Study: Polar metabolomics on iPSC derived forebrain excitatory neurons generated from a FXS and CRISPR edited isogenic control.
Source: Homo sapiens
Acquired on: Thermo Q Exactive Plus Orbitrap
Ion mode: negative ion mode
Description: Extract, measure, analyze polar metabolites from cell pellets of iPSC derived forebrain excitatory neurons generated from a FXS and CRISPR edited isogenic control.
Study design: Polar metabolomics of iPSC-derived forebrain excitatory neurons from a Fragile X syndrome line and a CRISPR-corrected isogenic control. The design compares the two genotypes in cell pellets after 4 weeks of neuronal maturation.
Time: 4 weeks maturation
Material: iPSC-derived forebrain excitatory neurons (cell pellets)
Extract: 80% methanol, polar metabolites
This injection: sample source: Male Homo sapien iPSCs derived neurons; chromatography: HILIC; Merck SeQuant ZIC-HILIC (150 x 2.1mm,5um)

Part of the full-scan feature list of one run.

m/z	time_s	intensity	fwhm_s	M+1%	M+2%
339.200	113	1.3e6	9	26	5
311.169	114	4.4e6	10	19	4
766.541	114	7.6e5	11	46	26
750.546	114	3.6e5	16	61	-
722.515	114	2.9e5	14	49	-
297.153	115	2.3e6	9	18	5
473.283	115	1.0e6	10	-	-
283.264	116	2.7e7	10	19	2
764.525	116	4.6e5	11	41	-
277.145	116	8.6e5	9	17	-
269.249	116	3.6e5	11	-	-
255.222	116	3.3e5	13	-	-
536.506	117	5.4e5	9	36	-
297.244	117	4.9e5	11	28	-
564.537	117	2.8e5	10	33	-
255.233	119	4.4e7	13	17	1
106.040	119	1.4e7	13	-	-
820.573	119	1.1e6	20	50	15
447.135	119	1.1e6	9	23	-
269.131	119	5.5e5	7	18	-
818.557	119	5.1e5	13	48	-
842.556	119	3.1e5	13	37	-
281.249	119	1.0e6	21	22	-
241.217	119	9.1e5	10	18	-
253.217	119	6.7e5	14	19	51
299.259	119	4.2e5	12	-	-
673.482	119	3.0e5	17	46	11
792.540	120	9.5e5	14	47	-
269.212	120	8.0e5	11	20	-
248.080	120	6.6e5	10	22	-
794.555	120	5.4e5	24	49	-
227.201	120	5.5e6	10	15	1
374.245	120	2.3e6	10	24	4
134.046	121	4.5e5	23	-	-
205.159	121	4.4e5	16	-	-
236.096	122	3.6e6	7	9	6
293.176	123	2.9e6	9	17	2
199.170	123	1.6e6	10	14	-
271.228	123	6.2e5	11	-	-
213.186	123	4.6e5	11	-	-
385.179	123	3.0e5	9	24	-
249.149	124	5.6e5	10	12	-
265.108	124	3.0e5	10	-	-
269.140	124	8.1e5	9	18	-
526.294	126	5.4e5	11	36	-
237.149	126	5.3e5	9	15	-
185.154	126	4.5e5	10	-	-
528.310	127	2.0e6	11	29	-
171.138	127	1.0e6	10	11	-
502.296	127	2.8e5	9	29	-
161.060	127	2.8e5	13	-	-
468.129	127	1.2e8	9	21	4
530.326	127	6.7e5	11	-	-
937.267	128	2.9e6	9	48	13
500.279	128	2.9e6	11	29	-
253.145	128	1.3e6	9	18	-
209.154	128	9.6e5	10	17	-
78.958	128	3.2e5	7	-	-
134.046	130	8.4e5	16	-	-
468.102	130	6.9e5	10	-	-
157.122	131	2.1e6	11	10	-
478.294	132	4.3e5	11	-	-
452.279	132	3.8e5	13	32	-
91.029	133	1.6e6	23	-	-
82.029	133	1.1e6	24	-	-
204.089	133	7.0e5	27	13	-
450.264	133	2.7e5	10	21	-
87.044	134	5.3e5	52	-	-
221.082	134	4.2e5	9	15	-
143.107	136	5.9e5	11	-	-
556.326	136	2.8e5	11	26	-
199.115	140	7.7e5	12	10	-
242.176	142	1.3e6	7	12	-
267.901	143	9.8e5	7	4	105
271.895	143	3.1e5	7	-	-
207.012	146	3.0e5	9	-	-
398.087	146	4.0e6	7	16	2
215.092	149	2.8e5	9	-	-
285.126	149	2.8e5	6	20	-
129.055	150	5.4e6	9	7	-
213.963	150	1.4e6	9	7	10
171.102	150	3.8e5	10	-	-
149.060	150	3.6e5	9	-	-
556.234	150	4.7e5	6	31	-
115.075	151	3.0e5	108	-	-
283.119	152	4.9e5	9	14	-
116.906	154	2.4e7	13	1	98
160.896	154	8.1e6	13	2	99
135.044	154	7.6e6	23	8	-
164.890	154	2.7e6	13	2	11
166.053	154	1.0e6	13	-	-
224.894	154	7.8e5	11	-	-
222.897	154	7.0e5	11	-	-
120.900	156	8.3e6	13	1	11
91.029	159	2.0e6	10	-	-
106.040	160	1.6e7	27	-	-
109.039	160	3.1e6	150	-	-
131.035	160	2.2e6	49	7	-
121.051	160	1.7e6	26	7	-
105.045	160	1.3e6	48	8	4
82.028	160	1.2e6	23	-	-
136.051	160	1.2e6	55	-	-
90.008	160	1.0e6	51	-	-
180.033	160	7.2e5	16	-	-
171.011	160	4.9e5	16	-	-
164.046	160	3.2e5	49	-	-
150.030	160	3.1e5	136	-	-
117.020	160	3.0e5	25	-	-
398.087	161	4.6e6	46	15	3
134.046	163	5.6e5	46	-	-
149.000	164	2.9e5	13	-	-
140.951	167	4.2e5	16	-	-
142.948	167	2.9e5	14	-	-
166.053	169	1.0e6	9	-	-
106.040	174	1.2e7	13	-	-
91.029	174	1.8e6	32	-	-
83.024	177	2.9e6	42	-	-
82.040	177	7.1e5	49	-	-
166.053	180	1.0e6	14	-	-
222.099	180	4.0e5	16	-	-
98.948	182	1.8e6	9	-	-
121.051	182	1.2e6	13	-	-
100.945	182	5.5e5	9	-	-
116.927	186	2.9e5	142	-	-
82.028	188	9.3e5	20	-	-
121.028	193	2.8e6	14	9	-
86.939	193	1.2e6	6	-	-
127.938	195	8.8e5	6	-	-
135.011	195	3.8e5	16	-	-
82.945	196	2.0e7	10	-	-
353.049	198	1.6e6	16	21	-
134.035	198	9.1e5	6	-	-
84.942	199	1.4e7	9	1	16
91.029	199	1.4e6	10	-	-
94.979	199	6.8e5	48	-	-
126.935	201	5.2e7	14	-	-
128.932	201	3.5e7	14	3	18
106.040	201	1.2e7	16	-	-
83.024	201	2.5e6	4	-	-
121.051	201	1.1e6	7	-	-
166.053	202	1.1e6	17	-	-
82.945	203	2.0e7	9	1	-
130.086	212	3.6e5	35	-	-
166.053	213	1.2e6	10	-	-
129.055	213	5.2e5	29	7	-
106.040	219	1.3e7	15	-	-
83.024	219	2.9e6	74	-	-
91.029	219	1.7e6	42	-	-
134.035	219	1.2e6	70	-	-
82.028	219	1.0e6	81	5	-
166.053	221	1.2e6	6	-	-
134.046	222	4.3e5	70	-	-
107.035	224	6.9e6	39	-	-
106.040	225	1.3e7	20	-	-
137.035	227	9.3e5	25	7	-
80.964	228	4.7e5	209	-	-
133.991	229	7.5e5	16	-	-
93.045	229	3.2e5	23	-	-
168.066	232	6.6e5	17	9	-
107.035	237	6.1e6	14	-	-
94.979	244	8.0e5	55	-	-
166.053	250	1.2e6	35	12	-
107.035	251	6.3e6	7	-	-
91.029	257	1.5e6	14	-	-
116.071	257	2.8e5	30	-	-
106.040	258	1.2e7	25	-	-
107.035	258	7.1e6	99	-	-
92.024	258	1.1e6	101	-	-
90.008	258	8.7e5	139	-	-
117.020	258	2.8e5	25	-	-
166.053	261	1.1e6	6	-	-
94.971	263	5.4e6	7	-	-
92.974	267	1.6e7	7	2	-
110.975	270	1.3e6	13	-	-
92.974	271	1.2e7	7	-	-
114.055	273	1.5e6	27	6	-
75.007	273	9.7e5	40	-	-
218.103	277	7.7e6	25	10	1
166.053	279	1.0e6	6	-	-
145.051	280	2.9e6	209	-	-
121.051	280	1.4e6	46	-	-
134.035	280	1.2e6	58	-	-
136.051	280	1.0e6	140	-	-
82.040	280	6.8e5	35	-	-
82.953	284	6.8e5	13	-	-
94.989	299	1.8e6	14	-	-
249.049	299	2.9e5	23	11	-
164.071	300	2.8e7	14	10	-
147.044	300	1.2e6	14	-	-
91.029	300	1.2e6	9	-	-
82.029	300	7.3e5	13	-	-
169.097	300	3.9e5	35	-	-
134.046	300	3.8e5	63	-	-
351.133	301	5.9e5	17	-	-
89.023	309	2.3e6	6	-	-
91.029	309	1.2e6	6	-	-
106.040	310	8.5e6	7	-	-
82.029	310	7.8e5	30	-	-
160.061	312	3.5e5	16	-	-
89.023	313	5.9e6	4	-	-
166.053	315	1.1e6	24	-	-
91.029	316	1.2e6	23	-	-
148.051	316	9.5e5	53	-	-
94.979	319	1.2e6	84	-	-
89.023	321	1.0e7	9	3	-
89.023	323	8.7e6	6	-	-
106.040	326	8.5e6	10	-	-
146.965	328	2.1e6	12	-	-
209.949	331	8.7e5	9	12	13
322.069	332	5.2e5	6	9	6
134.035	335	8.5e5	11	-	-
128.034	335	6.8e5	6	-	-
121.051	336	9.3e5	20	-	-
110.071	336	3.0e5	16	-	-
196.072	338	1.4e7	20	9	-
130.086	338	6.8e6	16	9	-
154.061	338	3.8e5	21	-	-
91.029	339	1.1e6	11	-	-
80.964	339	3.9e5	4	-	-
238.089	344	5.5e5	16	-	-
240.090	344	3.9e5	18	-	-
475.191	345	3.9e6	18	20	-
83.024	345	1.3e6	7	-	-
89.023	345	1.1e6	9	-	-
259.074	345	5.1e5	29	12	7
237.091	345	9.3e7	17	8	4
434.172	345	4.3e6	17	17	4
79.955	346	4.5e5	13	-	-
128.034	348	5.6e6	17	6	15
237.081	348	4.6e5	14	-	-
237.104	348	5.7e5	17	-	-
120.056	349	9.0e5	7	-	-
477.185	349	3.5e5	17	20	-
130.086	351	3.6e7	17	7	-
109.039	351	1.9e6	11	-	-
83.024	351	1.7e6	9	-	-
91.029	351	1.2e6	14	6	-
148.051	351	9.3e5	53	-	-
122.975	351	9.0e5	24	-	-
122.035	351	7.5e5	23	9	-
82.028	351	7.4e5	18	-	-
136.051	351	7.3e5	26	-	-
90.008	351	5.8e5	58	-	-
107.024	351	4.8e5	33	-	-
93.008	351	3.7e5	19	-	-
148.043	358	5.1e5	17	-	-
118.050	358	3.9e5	17	-	-
497.173	358	1.9e6	16	20	7
411.057	359	3.1e5	9	17	10
106.040	361	7.2e6	7	-	-
203.082	361	4.3e6	16	10	-
83.024	361	1.5e6	16	-	-
106.980	361	2.9e5	38	-	-
322.069	362	4.0e5	10	10	4
106.040	366	7.5e6	6	-	-
91.029	366	1.0e6	13	-	-
416.098	367	1.6e6	19	16	3
146.045	368	2.5e6	16	-	-
116.034	368	3.0e5	16	-	-
204.089	375	6.6e5	36	-	-
166.053	376	9.5e5	6	-	-
106.040	379	4.6e6	6	-	-
91.029	384	7.9e5	10	-	-
91.029	390	1.1e6	6	-	-
166.053	390	1.0e6	62	-	-
106.040	391	8.4e6	22	-	-
145.051	391	1.9e6	22	-	-
109.040	391	1.8e6	46	-	-
83.024	391	1.3e6	33	3	-
130.040	391	8.3e5	32	8	-
82.029	391	5.6e5	32	-	-
114.055	392	4.7e5	25	-	-
255.133	395	2.8e5	14	-	-
116.071	400	2.2e7	17	6	-
81.044	400	5.0e5	36	-	-
130.040	401	6.3e5	68	-	-
115.058	408	6.8e5	6	-	-
89.023	411	5.6e5	29	-	-
94.979	413	2.5e6	101	-	-
76.969	414	6.3e5	75	-	-
172.957	414	5.2e5	74	-	-
169.097	414	4.0e5	50	10	-
80.964	414	3.7e5	68	-	-
114.055	415	3.7e7	14	6	-
180.066	420	3.7e6	14	10	-
202.048	420	4.5e5	13	-	-
383.123	420	2.8e5	10	16	-
216.099	421	2.5e6	19	-	-
109.040	421	1.3e6	37	-	-
136.051	421	4.5e5	24	-	-
148.051	423	5.3e5	20	-	-
237.091	424	3.1e6	3	7	-
132.867	424	5.5e5	6	-	-
146.965	424	4.2e5	22	-	-
322.069	424	3.5e5	4	-	-
196.072	424	2.8e5	6	-	-
170.996	427	1.6e6	20	4	-
83.024	436	8.5e5	9	-	-
82.029	436	4.3e5	50	-	-
135.029	440	1.8e6	10	-	-
164.038	440	3.7e5	6	-	-
91.029	444	7.2e5	6	-	-
121.051	444	6.7e5	22	-	-
164.038	446	5.8e5	7	-	-
92.927	447	3.2e5	4	-	-
215.032	450	5.2e5	14	9	38
109.040	452	1.0e6	12	-	-
121.051	452	6.3e5	13	7	-
91.029	452	6.1e5	13	-	-
136.051	452	5.0e5	35	-	-
226.996	452	4.2e5	14	7	-
167.020	452	3.3e5	10	-	-
163.024	453	8.7e5	10	-	-
80.916	453	8.1e5	16	-	-
78.918	453	6.8e5	17	-	-
164.038	453	5.8e5	12	-	-
103.002	453	4.1e5	10	-	-
293.176	453	3.6e5	13	21	-
135.029	454	2.5e6	12	5	-
210.931	454	8.4e5	12	-	-
208.934	456	1.9e6	12	-	-
245.043	456	5.1e5	10	8	1
312.909	456	3.7e5	11	26	40
138.874	457	3.7e5	12	-	-
136.876	457	3.1e5	13	-	-
232.925	459	1.0e6	22	-	-
122.071	459	1.0e6	12	8	-
286.912	459	8.9e5	22	-	-
80.964	459	8.7e5	17	-	-
166.061	459	4.2e5	13	-	-
292.104	459	6.6e5	10	11	-
288.909	459	3.6e5	17	-	-
285.046	460	7.4e5	14	7	-
169.097	460	3.7e5	23	-	-
202.038	460	3.3e5	9	-	-
217.048	462	7.0e6	25	7	33
181.071	463	1.3e6	25	7	-
128.891	466	2.6e6	12	-	-
78.958	466	7.2e5	20	-	-
246.057	467	4.6e5	21	-	-
130.888	470	3.7e6	16	11	42
128.891	470	3.1e6	6	13	-
146.866	470	8.2e5	16	-	-
144.869	470	8.1e5	16	-	-
96.968	472	4.2e6	20	1	30
92.927	472	2.9e6	20	-	-
94.924	472	2.1e6	22	-	-
162.842	472	1.7e6	19	-	-
164.839	472	1.7e6	19	-	-
117.018	472	7.4e5	15	-	-
75.007	472	7.4e5	39	-	-
166.834	472	7.1e5	20	-	-
198.954	472	3.9e5	22	-	-
168.831	472	2.8e5	19	-	-
163.839	473	1.2e6	26	-	-
165.836	473	1.2e6	26	-	-
211.973	473	4.3e5	4	-	-
172.957	473	3.5e5	26	-	-
213.971	473	3.4e5	4	-	-
167.833	473	3.3e5	26	-	-
74.023	475	1.5e6	6	-	-
126.935	475	1.0e6	32	-	-
142.050	475	9.4e5	27	7	-
210.931	475	7.4e5	7	-	-
128.932	475	7.3e5	22	-	-
192.066	475	2.7e5	36	-	-
308.099	475	2.0e6	6	14	2
293.176	475	3.2e5	12	20	-
215.032	476	1.2e7	13	7	36
89.023	476	7.5e5	54	-	-
377.086	476	3.5e5	13	-	-
248.919	476	3.1e5	10	-	-
280.104	476	2.9e5	23	-	-
246.922	476	4.7e5	10	-	-
237.124	478	7.0e5	39	14	-
226.996	478	5.1e5	14	8	36
134.894	478	4.7e5	39	-	-
132.867	478	4.0e5	43	-	-
197.807	479	3.4e5	10	-	-
176.009	482	7.8e5	16	5	34
118.050	483	2.7e7	20	4	-
74.023	483	2.4e6	13	-	-
195.050	483	2.2e6	14	6	-
72.008	483	4.4e5	19	-	-
88.039	485	7.9e5	6	-	-
259.091	485	1.1e6	9	10	1
106.040	486	6.9e6	9	-	-
107.035	486	3.6e6	11	5	-
145.051	486	1.7e6	9	9	4
109.040	486	1.6e6	11	5	-
131.035	486	1.1e6	11	6	-
83.024	486	9.4e5	13	-	-
148.051	486	7.8e5	9	9	-
118.040	486	7.7e5	23	-	-
91.029	486	7.6e5	16	-	-
157.051	486	7.3e5	11	-	-
163.062	486	7.1e5	9	8	-
122.035	486	6.5e5	9	-	-
134.035	486	6.3e5	13	9	-
92.024	486	6.2e5	10	-	-
